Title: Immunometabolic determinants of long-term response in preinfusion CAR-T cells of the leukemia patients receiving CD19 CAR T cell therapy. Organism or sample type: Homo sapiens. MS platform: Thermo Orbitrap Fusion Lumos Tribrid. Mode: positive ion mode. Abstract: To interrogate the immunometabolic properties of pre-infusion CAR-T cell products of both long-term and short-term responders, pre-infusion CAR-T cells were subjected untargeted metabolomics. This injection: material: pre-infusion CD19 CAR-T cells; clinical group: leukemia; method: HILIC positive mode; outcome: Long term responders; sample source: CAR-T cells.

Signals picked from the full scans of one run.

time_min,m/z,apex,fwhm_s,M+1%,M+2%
6.05,150.0631,7.3e5,10,11,-
6.05,96.0443,3.6e5,9,-,-
6.05,145.0842,2.9e5,9,-,-
6.05,120.0763,1.8e5,10,-,-
6.05,103.0497,1.6e5,10,-,-
6.06,122.0811,5.8e5,8,-,-
6.06,168.0864,3.7e5,7,-,-
6.06,189.0716,2.1e5,4,-,-
6.06,106.0732,1.2e5,8,-,-
6.06,122.0680,1.2e5,10,-,-
6.07,120.0808,8.8e5,10,-,-
6.07,108.0524,6.0e5,5,-,-
6.07,92.0575,4.5e5,9,11,-
6.07,371.1189,3.7e5,9,20,-
6.07,283.0305,3.3e5,11,-,-
6.07,399.1179,2.8e5,9,23,-
6.07,389.0918,2.4e5,9,24,48
6.07,411.0739,2.3e5,10,-,-
6.07,393.1009,1.7e5,10,34,-
6.07,333.0793,1.4e5,19,-,-
6.07,191.0896,1.3e5,9,-,-
6.07,178.2838,1.3e5,9,-,-
6.07,91.0542,1.3e5,11,-,-
6.07,528.1983,1.0e5,5,-,-
6.08,130.1590,7.2e5,4,-,-
6.08,336.0490,2.9e5,7,16,-
6.08,86.0964,2.8e5,5,-,-
6.08,166.1569,2.7e5,11,-,-
6.08,269.0122,2.2e5,12,-,-
6.08,265.0577,1.8e5,10,-,-
6.08,285.0259,1.4e5,11,-,-
6.08,171.1126,1.4e5,15,-,-
6.08,158.1176,1.1e5,8,-,-
6.09,225.2163,1.3e5,7,-,-
6.10,430.1617,4.6e5,10,30,-
6.10,293.0568,1.3e5,10,-,-
6.10,363.0897,1.3e5,12,-,-
6.11,140.0018,7.6e5,12,5,-
6.11,122.0963,6.9e5,4,-,-
6.11,105.0658,4.5e5,8,-,-
